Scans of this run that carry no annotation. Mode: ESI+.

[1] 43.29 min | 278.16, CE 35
50-100%: [242.48 223.12]
15-50%: [260.98 243.17]
0-15%: [98.36]

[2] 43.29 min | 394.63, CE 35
50-100%: [383.38 377.17 167.02]

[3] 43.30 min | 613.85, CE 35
50-100%: [596.32 583.13]
15-50%: [393.06]

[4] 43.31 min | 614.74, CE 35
50-100%: [520.91 518.40]

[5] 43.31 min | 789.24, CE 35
50-100%: [567.90]

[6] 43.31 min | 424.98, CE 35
50-100%: [117.22]

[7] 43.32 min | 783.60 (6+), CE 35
50-100%: [1987.47 1977.76 1964.76]
15-50%: [1997.36 1995.64 1991.52 1989.95 1984.15 1983.28 1973.78 1972.97 1970.40 1963.77 1957.06 1939.99 1930.72 1880.24 1878.03]

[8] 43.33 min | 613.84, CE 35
50-100%: [577.86]
0-15%: [281.84]

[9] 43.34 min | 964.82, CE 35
50-100%: [370.99]

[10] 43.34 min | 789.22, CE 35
50-100%: [733.28]
15-50%: [573.26 485.88]

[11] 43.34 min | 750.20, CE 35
50-100%: [731.79]

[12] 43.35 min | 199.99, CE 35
50-100%: [158.88]
15-50%: [114.13 97.41]
0-15%: [155.89 122.09 120.93 98.13]

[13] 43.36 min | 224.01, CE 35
50-100%: [207.03 183.10]
15-50%: [154.40]
0-15%: [205.53 200.87 182.49 85.06]

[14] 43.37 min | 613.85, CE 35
50-100%: [427.03]
15-50%: [586.02]

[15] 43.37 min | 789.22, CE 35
50-100%: [718.01 674.81 642.07 376.58]

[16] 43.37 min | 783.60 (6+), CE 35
50-100%: [1996.72 1995.58 1988.14 1984.59 1900.72]
15-50%: [1998.39 1992.36 1990.00 1982.13 1979.20 1974.25 1972.27 1965.77 1962.38 1961.04 1947.59 1936.61 1889.46]

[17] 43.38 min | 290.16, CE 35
50-100%: [272.93]
0-15%: [254.75 226.81 222.92 217.89 213.20]

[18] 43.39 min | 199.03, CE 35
50-100%: [163.17 158.10 106.76 97.03]
15-50%: [181.10]
0-15%: [171.16 141.18 138.77 123.24 101.16 82.81 67.02]

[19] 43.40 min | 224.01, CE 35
50-100%: [183.03]
15-50%: [207.17]
0-15%: [200.69 194.22 165.71]

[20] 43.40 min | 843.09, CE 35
50-100%: [317.26]

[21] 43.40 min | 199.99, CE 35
50-100%: [158.90]
0-15%: [181.96 112.04 109.05]

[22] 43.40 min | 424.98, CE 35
50-100%: [407.91 201.40]
15-50%: [425.13 406.13 319.64 281.19]
0-15%: [160.03]

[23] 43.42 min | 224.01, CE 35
50-100%: [182.93]
15-50%: [207.18]
0-15%: [193.23 179.95]

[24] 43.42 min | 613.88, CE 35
50-100%: [557.51]
15-50%: [577.38]

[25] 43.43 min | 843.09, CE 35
50-100%: [806.92 617.65]
15-50%: [420.63]

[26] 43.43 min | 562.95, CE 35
50-100%: [545.82 503.95 342.76]
15-50%: [246.62]
0-15%: [514.33]

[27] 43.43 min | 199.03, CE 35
50-100%: [158.01]
15-50%: [109.95]
0-15%: [183.84 181.27 180.66 161.71 156.01 137.17 134.97 123.07 93.08 84.85 83.07 81.03 78.82 71.93]

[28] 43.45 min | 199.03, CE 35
50-100%: [158.06]
15-50%: [181.95 139.48 135.97 129.12 95.09]
0-15%: [123.18 122.19 111.02 82.85]

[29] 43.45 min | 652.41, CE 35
50-100%: [635.44]
15-50%: [575.46 399.46 397.25]
0-15%: [617.43]

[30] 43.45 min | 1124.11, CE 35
50-100%: [1011.97 452.82]

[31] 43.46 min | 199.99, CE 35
50-100%: [158.90]
0-15%: [157.74 135.80 95.96 93.07 87.09]

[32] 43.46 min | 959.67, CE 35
50-100%: [912.85]
15-50%: [736.95 280.38]

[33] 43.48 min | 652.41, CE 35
50-100%: [635.30]
0-15%: [309.33 239.42]

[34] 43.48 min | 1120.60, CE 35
50-100%: [878.06 333.10]

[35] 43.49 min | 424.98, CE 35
50-100%: [366.41]
15-50%: [406.40 363.31 275.99 227.38 213.84]

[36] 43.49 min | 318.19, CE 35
50-100%: [268.96 183.46]
15-50%: [300.25 174.71 161.92 145.78 135.27]

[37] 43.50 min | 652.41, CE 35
50-100%: [635.24]
15-50%: [591.47]
0-15%: [635.96 616.68]

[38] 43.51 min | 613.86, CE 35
50-100%: [593.85]
15-50%: [568.41 495.80 246.60]

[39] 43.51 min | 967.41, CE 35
50-100%: [955.60]

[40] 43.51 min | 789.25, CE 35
50-100%: [476.68]

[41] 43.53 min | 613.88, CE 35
50-100%: [606.98 601.46 595.71 347.54 254.58]
15-50%: [520.07]

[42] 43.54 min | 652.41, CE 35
50-100%: [636.44]
15-50%: [592.26 566.47]
0-15%: [611.82 555.82 528.62 354.29 265.38]

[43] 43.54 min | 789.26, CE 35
50-100%: [603.77]

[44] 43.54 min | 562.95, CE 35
50-100%: [526.85 522.29 374.79 232.36 228.09]

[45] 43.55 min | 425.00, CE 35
50-100%: [407.18 302.89 291.28 231.21]

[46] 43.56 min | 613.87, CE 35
50-100%: [581.23 555.03 549.32 297.09]
15-50%: [597.32]

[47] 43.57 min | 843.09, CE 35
50-100%: [825.92 806.07]
15-50%: [826.97 804.38 781.79 746.85]

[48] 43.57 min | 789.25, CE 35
50-100%: [635.19 392.92]

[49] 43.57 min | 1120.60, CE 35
50-100%: [438.83]
15-50%: [990.07 906.30]

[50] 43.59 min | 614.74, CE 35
50-100%: [596.51 578.16 503.35]
15-50%: [406.04]
0-15%: [323.79]

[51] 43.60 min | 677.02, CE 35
50-100%: [658.81 553.64 283.97]
15-50%: [406.35]

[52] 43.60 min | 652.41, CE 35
50-100%: [636.35]
0-15%: [618.46 530.19 520.69]

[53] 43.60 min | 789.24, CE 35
50-100%: [786.52 731.09]
15-50%: [708.53 645.80]

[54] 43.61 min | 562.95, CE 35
50-100%: [294.09]
15-50%: [527.19 439.70 400.42 394.89 356.26]

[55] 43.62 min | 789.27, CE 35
50-100%: [603.39 451.69]

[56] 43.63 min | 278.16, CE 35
50-100%: [242.68]
15-50%: [260.10 236.95 229.39 226.48]
0-15%: [260.92 204.14 187.05 164.36 142.88 123.05 106.68]

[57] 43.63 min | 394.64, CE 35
50-100%: [385.44 337.23]
15-50%: [341.15 268.87 263.58 129.08]

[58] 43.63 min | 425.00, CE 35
50-100%: [309.34]
15-50%: [407.54 406.64 401.95 120.57]

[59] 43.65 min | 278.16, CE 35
50-100%: [242.77]
15-50%: [260.00]
0-15%: [254.60 247.10 241.46 237.38 222.04 191.97 187.00 179.12]

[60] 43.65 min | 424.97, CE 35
50-100%: [379.91]
15-50%: [379.14 365.32]

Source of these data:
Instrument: LTQ-FT (Thermo Fisher Scientific)
This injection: blank or medium control
Study: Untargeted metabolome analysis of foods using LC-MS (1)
